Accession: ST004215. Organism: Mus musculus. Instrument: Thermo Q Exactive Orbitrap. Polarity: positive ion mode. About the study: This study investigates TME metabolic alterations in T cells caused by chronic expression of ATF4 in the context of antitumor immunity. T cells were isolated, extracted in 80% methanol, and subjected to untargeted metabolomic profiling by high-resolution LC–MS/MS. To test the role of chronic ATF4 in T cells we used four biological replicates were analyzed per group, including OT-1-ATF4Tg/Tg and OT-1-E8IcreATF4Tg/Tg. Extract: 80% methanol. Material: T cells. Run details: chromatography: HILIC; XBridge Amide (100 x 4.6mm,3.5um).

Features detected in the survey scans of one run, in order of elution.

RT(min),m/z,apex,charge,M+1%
7.05,314.180,2.5e5,1,14
7.05,178.122,2.5e5,1,13
7.05,335.109,1.8e5,-,-
7.05,236.149,1.3e5,-,-
7.05,178.134,1.2e5,-,-
7.05,393.173,1.0e5,-,-
7.05,101.071,9.9e4,-,-
7.05,185.128,9.6e4,-,-
7.05,80.948,6.8e4,-,-
7.05,184.108,6.0e4,-,-
7.05,112.050,5.5e4,-,-
7.05,154.880,3.7e4,-,-
7.05,244.118,2.5e4,-,-
7.05,156.138,2.5e4,-,-
7.05,230.810,2.3e4,-,-
7.05,242.175,2.3e4,-,-
7.05,210.087,2.0e4,-,-
7.07,176.164,1.7e5,-,-
7.07,376.258,7.9e4,-,-
7.07,231.124,7.2e4,-,-
7.07,172.851,5.8e4,-,-
7.07,115.123,5.7e4,-,-
7.07,186.828,3.9e4,-,-
7.07,246.784,3.9e4,-,-
7.07,117.114,3.2e4,-,-
7.07,449.348,3.2e4,-,-
7.07,404.206,3.1e4,-,-
7.07,219.079,2.7e4,-,-
7.07,163.027,2.6e4,-,-
7.07,213.113,2.5e4,-,-
7.07,121.974,2.4e4,-,-
7.07,140.082,1.9e4,-,-
7.10,150.977,4.3e5,-,-
7.10,166.951,3.9e5,-,-
7.10,135.003,1.6e5,-,-
7.10,170.854,7.4e4,-,-
7.10,168.949,6.1e4,-,-
7.10,172.097,5.3e4,-,-
7.10,203.102,4.9e4,-,-
7.10,244.786,3.7e4,-,-
7.10,237.196,2.7e4,-,-
7.10,85.084,2.4e4,-,-
7.10,126.091,2.2e4,-,-
7.10,168.092,2.2e4,-,-
7.13,353.116,2.4e5,1,18
7.13,270.154,2.3e5,-,-
7.13,316.175,7.1e4,-,-
7.13,289.186,6.2e4,-,-
7.13,253.128,6.1e4,-,-
7.13,160.133,3.7e4,-,-
7.13,152.975,3.2e4,-,-
7.13,391.071,2.8e4,-,-
7.13,184.133,2.3e4,-,-
7.13,134.071,2.2e4,-,-
7.13,239.139,1.7e4,-,-
7.16,275.110,3.2e5,1,9
7.16,144.113,2.9e4,-,-
7.16,296.305,2.4e4,-,-
7.16,377.261,2.1e4,-,-
7.19,132.119,9.8e4,-,-
7.19,257.222,8.7e4,-,-
7.19,271.238,4.9e4,-,-
7.19,166.093,3.7e4,-,-
7.19,196.133,3.1e4,-,-
7.19,118.101,2.7e4,-,-
7.19,299.232,2.7e4,-,-
7.19,253.191,2.4e4,-,-
7.19,176.029,2.3e4,-,-
7.19,99.092,1.8e4,-,-
7.22,414.214,2.0e5,1,19
7.22,233.157,1.7e5,-,-
7.22,242.099,1.7e5,-,-
7.22,258.073,1.3e5,-,-
7.22,445.233,8.0e4,-,-
7.22,340.295,7.1e4,-,-
7.22,398.241,6.8e4,-,-
7.22,182.031,4.6e4,-,-
7.22,427.395,3.7e4,-,-
7.22,768.534,3.2e4,-,-
7.22,157.170,2.4e4,-,-
7.22,116.891,2.0e4,-,-
7.22,185.021,1.9e4,-,-
7.22,60.058,1.7e4,-,-
7.24,247.057,2.7e5,-,-
7.24,231.084,2.6e5,-,-
7.24,278.170,9.7e4,-,-
7.24,280.055,7.2e4,-,-
7.24,296.029,4.8e4,-,-
7.24,267.154,4.6e4,-,-
7.24,199.039,4.0e4,-,-
7.24,353.987,3.2e4,-,-
7.24,188.092,2.4e4,-,-
7.27,226.128,6.8e4,-,-
7.27,172.094,4.9e4,-,-
7.27,124.024,2.3e4,-,-
7.30,112.896,4.0e5,-,-
7.30,241.049,3.2e5,1,9
7.30,222.055,2.8e5,1,10
7.30,218.943,2.8e5,-,-
7.30,96.922,2.2e5,-,-
7.30,138.938,2.2e5,-,-
7.30,206.077,1.9e5,-,-
7.30,202.969,1.6e5,-,-
7.30,234.917,1.2e5,-,-
7.30,237.979,1.0e5,-,-
7.30,183.061,8.1e4,-,-
7.30,184.045,7.5e4,-,-
7.30,140.001,7.1e4,-,-
7.30,98.919,6.4e4,-,-
7.30,166.051,5.4e4,-,-
7.30,60.064,4.9e4,-,-
7.30,153.090,4.5e4,-,-
7.30,224.088,4.5e4,-,-
7.30,206.027,4.4e4,-,-
7.30,161.993,4.2e4,-,-
7.30,220.941,3.9e4,-,-
7.30,183.124,3.4e4,-,-
7.30,300.945,3.2e4,-,-
7.30,278.952,3.0e4,-,-
7.30,236.915,3.0e4,-,-
7.30,208.075,2.6e4,-,-
7.30,244.119,2.3e4,-,-
7.30,240.065,2.3e4,-,-
7.30,137.948,2.3e4,-,-
7.30,82.945,2.1e4,-,-
7.30,168.147,1.9e4,-,-
7.30,212.164,1.8e4,-,-
7.33,200.023,2.1e5,-,-
7.33,225.072,2.0e5,-,-
7.33,402.211,9.9e4,-,-
7.33,222.005,8.7e4,-,-
7.33,146.159,7.0e4,-,-
7.33,186.995,5.4e4,-,-
7.33,166.079,4.6e4,-,-
7.33,270.110,4.0e4,-,-
7.33,180.987,3.7e4,-,-
7.33,174.149,3.6e4,-,-
7.33,152.047,3.5e4,-,-
7.33,262.977,3.3e4,-,-
7.33,227.069,3.0e4,-,-
7.33,196.952,2.9e4,-,-
7.33,286.175,2.4e4,-,-
7.33,230.186,2.3e4,-,-
7.33,177.142,2.2e4,-,-
7.33,213.934,2.0e4,-,-
7.33,210.123,1.9e4,-,-
7.33,177.102,1.7e4,-,-
7.36,114.893,1.1e5,-,-
7.36,210.100,3.7e4,-,-
7.36,237.123,2.2e4,-,-
7.39,318.190,1.3e5,-,-
7.39,146.117,6.8e4,-,-
7.39,255.206,3.5e4,-,-
7.42,136.112,4.6e4,-,-
7.42,243.206,4.0e4,-,-
7.42,137.943,3.7e4,-,-
7.42,123.092,3.5e4,-,-
7.42,152.888,3.3e4,-,-
7.42,226.073,2.4e4,-,-
7.42,260.044,2.2e4,-,-
7.42,128.954,2.1e4,-,-
7.42,140.107,1.8e4,-,-
7.42,152.057,1.8e4,-,-
7.44,122.964,6.6e4,-,-
7.44,109.076,5.4e4,-,-
7.44,166.093,4.2e4,-,-
7.44,188.825,2.8e4,-,-
7.44,199.001,2.7e4,-,-
7.44,118.093,2.0e4,-,-
7.44,102.066,1.8e4,-,-
7.47,205.097,1.9e5,1,13
7.47,198.087,1.1e5,-,-
7.47,61.029,6.8e4,-,-
7.47,203.031,3.6e4,-,-
7.47,130.142,3.5e4,-,-
7.47,183.149,3.0e4,-,-
7.47,132.079,2.7e4,-,-
7.47,162.899,2.5e4,-,-
7.47,233.078,2.5e4,-,-
7.47,195.149,2.5e4,-,-
7.47,186.087,2.2e4,-,-
7.47,110.096,2.0e4,-,-
7.47,240.134,1.9e4,-,-
7.47,196.108,1.9e4,-,-
7.47,175.131,1.9e4,-,-
7.50,167.081,4.6e4,-,-
7.50,184.181,4.0e4,-,-
7.50,132.061,3.7e4,-,-
7.50,188.070,3.0e4,-,-
7.50,105.070,2.8e4,-,-
7.50,140.082,2.3e4,-,-
7.53,94.930,1.9e5,-,-
7.53,239.211,8.4e4,-,-
7.53,178.873,1.9e4,-,-
7.53,226.024,1.8e4,-,-
7.56,96.928,2.6e4,-,-
7.56,214.180,1.7e4,-,-
7.59,100.112,3.0e5,-,-
7.59,160.901,1.6e5,-,-
7.59,188.128,1.4e5,-,-
7.59,192.039,1.1e5,-,-
7.59,176.875,1.0e5,-,-
7.59,144.927,8.8e4,-,-
7.59,247.166,6.4e4,-,-
7.59,132.083,5.7e4,-,-
7.59,246.181,4.3e4,-,-
7.59,138.919,3.8e4,-,-
7.61,148.097,2.0e5,-,-
7.61,208.013,7.0e4,-,-
7.61,176.066,4.4e4,-,-
7.61,219.097,4.0e4,-,-
7.61,77.071,2.7e4,-,-
7.61,193.133,2.5e4,-,-
7.61,169.060,1.9e4,-,-
7.61,62.982,1.7e4,-,-
7.64,192.102,1.7e4,-,-
7.70,394.289,1.6e5,-,-
7.70,326.279,1.4e5,-,-
7.70,146.170,7.8e4,-,-
7.70,272.953,6.1e4,-,-
7.70,180.102,4.8e4,-,-
7.70,427.395,2.9e4,-,-
7.70,294.202,2.7e4,-,-
7.70,190.126,2.2e4,-,-
7.70,159.076,1.9e4,-,-
7.73,189.987,3.9e5,-,-
7.73,132.097,3.7e5,-,-
7.73,205.961,3.6e5,-,-
7.73,414.214,1.9e5,-,-
7.73,147.162,1.7e5,-,-
7.73,395.410,1.5e5,1,29
7.73,225.207,1.2e5,-,-
7.73,207.998,1.2e5,-,-
7.73,148.060,1.2e5,-,-
7.73,223.972,8.9e4,-,-
7.73,132.084,8.8e4,-,-
7.73,173.165,6.5e4,-,-
7.73,166.080,4.5e4,-,-
7.73,507.353,3.2e4,-,-
7.73,435.368,3.0e4,-,-
7.73,257.233,2.9e4,-,-
7.73,114.128,2.5e4,-,-
7.76,171.076,1.5e5,-,-
7.76,146.160,9.2e4,-,-
7.76,213.207,6.9e4,-,-
7.76,103.086,2.7e4,-,-
7.76,131.053,2.4e4,-,-
7.78,236.149,1.7e5,-,-
7.78,146.171,8.9e4,-,-
7.78,225.196,7.0e4,-,-
7.78,84.057,4.0e4,-,-
7.78,202.143,2.8e4,-,-
7.78,271.201,2.4e4,-,-
7.78,308.217,2.4e4,-,-
7.78,168.091,2.2e4,-,-
7.78,195.076,2.1e4,-,-
7.78,190.086,1.8e4,-,-
7.81,132.107,4.0e5,1,6
7.81,299.043,2.6e5,-,-
7.81,315.017,2.0e5,-,-
7.81,370.200,1.6e5,-,-
7.81,297.158,1.5e5,-,-
7.81,132.119,1.1e5,-,-
7.81,155.081,7.6e4,-,-
7.81,431.387,7.0e4,-,-
7.81,283.069,6.0e4,-,-
7.81,118.122,4.1e4,-,-
7.81,190.107,3.9e4,-,-
7.81,220.133,2.9e4,-,-
7.84,141.066,2.6e5,-,-
7.84,316.272,6.5e4,-,-
7.84,386.246,3.8e4,-,-
7.84,216.122,2.4e4,-,-
7.84,123.079,2.3e4,-,-
7.87,228.170,5.7e4,-,-
7.87,132.124,2.9e4,-,-
7.87,189.102,2.3e4,-,-
7.87,186.087,2.2e4,-,-
7.90,132.108,1.9e5,-,-
7.90,259.238,9.0e4,-,-
7.90,305.185,2.8e4,-,-
7.90,212.164,2.0e4,-,-
7.90,100.039,1.8e4,-,-
7.92,160.075,3.6e5,-,-
7.92,533.405,1.3e5,-,-
7.92,184.108,5.8e4,-,-
7.92,309.264,5.8e4,-,-
7.92,204.028,5.5e4,-,-
7.92,215.175,5.3e4,-,-
7.92,116.107,4.6e4,-,-
7.92,147.171,3.7e4,-,-
7.92,157.170,3.2e4,-,-
7.92,263.920,3.2e4,-,-
7.92,359.290,2.9e4,-,-
7.92,176.066,2.5e4,-,-
7.92,216.159,2.2e4,-,-
7.92,342.180,1.8e4,-,-
7.95,230.140,4.9e5,-,-
7.95,158.117,4.5e5,1,7
7.95,132.097,4.1e5,-,-
7.95,255.206,2.5e5,-,-
7.95,133.099,1.8e5,-,-
7.95,166.072,1.6e5,-,-
7.95,118.082,1.3e5,-,-
7.95,102.091,1.1e5,-,-
7.95,229.191,7.0e4,-,-
7.95,284.233,5.4e4,-,-
7.95,137.107,5.2e4,-,-
7.95,190.097,5.0e4,-,-
7.95,128.107,4.0e4,-,-
7.95,222.112,4.0e4,-,-
7.95,255.170,3.6e4,-,-
7.95,366.298,3.5e4,-,-
7.95,126.091,3.3e4,-,-
7.95,188.054,3.3e4,-,-
7.95,139.097,2.7e4,-,-
7.95,85.084,2.6e4,-,-
7.95,195.149,2.5e4,-,-
7.95,241.154,2.3e4,-,-
7.95,304.211,2.2e4,-,-
7.95,82.042,1.9e4,-,-
7.98,183.149,1.7e5,-,-
7.98,172.169,5.9e4,-,-
7.98,216.170,4.8e4,-,-
7.98,180.113,2.0e4,-,-
7.98,213.113,1.9e4,-,-
8.01,172.851,2.9e4,-,-
8.01,186.828,2.4e4,-,-
8.04,122.096,3.3e5,1,9
8.04,241.191,7.6e4,-,-
8.04,170.129,2.6e4,-,-
8.04,242.175,2.3e4,-,-
8.04,96.928,2.3e4,-,-
8.07,560.416,2.4e5,-,-
8.07,160.901,1.5e5,-,-
8.07,152.054,8.6e4,-,-
8.07,186.162,8.2e4,-,-
8.07,231.143,7.7e4,-,-
8.07,132.111,6.8e4,-,-
8.07,123.117,5.7e4,-,-
8.07,174.132,4.0e4,-,-
8.07,170.854,3.6e4,-,-
8.07,257.222,2.8e4,-,-
8.07,233.128,2.5e4,-,-
8.07,217.104,2.4e4,-,-
8.07,102.066,2.2e4,-,-
8.07,75.063,2.2e4,-,-
8.07,200.128,2.2e4,-,-
8.07,194.092,2.0e4,-,-
8.10,118.082,2.0e5,-,-
8.10,118.090,1.6e5,-,-
8.10,118.094,3.9e4,-,-
8.10,243.217,3.6e4,-,-
8.10,104.053,2.5e4,-,-
8.12,176.164,1.1e5,-,-
8.12,342.285,2.5e4,-,-
8.12,288.195,2.4e4,-,-
8.12,295.945,2.1e4,-,-
8.12,154.122,2.1e4,-,-
8.15,301.284,5.2e4,-,-
8.15,118.093,5.2e4,-,-
8.15,118.072,4.5e4,-,-
8.15,224.087,2.6e4,-,-
8.15,74.098,2.1e4,-,-
8.18,118.091,2.1e5,1,13
8.18,118.082,1.6e5,-,-
8.18,122.945,7.5e4,-,-
8.18,191.175,7.0e4,-,-
8.18,143.118,6.0e4,-,-
8.18,118.101,5.6e4,-,-
8.18,201.159,5.0e4,-,-
8.18,132.086,4.6e4,-,-
8.18,118.076,3.7e4,-,-
8.18,166.093,3.5e4,-,-
8.18,206.027,2.3e4,-,-
8.21,144.102,3.4e5,1,9
8.21,449.348,2.4e5,1,31
8.21,263.244,2.2e5,1,9
8.21,202.155,1.0e5,-,-
8.21,119.083,9.0e4,-,-
8.21,512.489,7.7e4,1,32
8.21,375.248,5.8e4,-,-
8.21,177.136,4.9e4,-,-
8.21,206.040,3.8e4,-,-
8.21,176.147,3.3e4,-,-
8.21,237.987,3.2e4,-,-
8.21,152.888,3.1e4,-,-
8.21,142.122,2.6e4,-,-
8.21,111.092,2.5e4,-,-
8.21,255.243,2.4e4,-,-
8.21,118.071,2.2e4,-,-
8.21,135.003,2.0e4,-,-
8.21,168.092,1.9e4,-,-
8.21,100.039,1.7e4,-,-
8.24,235.165,1.7e5,-,-
8.24,414.214,1.6e5,-,-
8.24,144.927,1.1e5,-,-
8.24,222.013,6.3e4,-,-
8.24,128.954,4.6e4,-,-
8.24,166.107,4.4e4,-,-
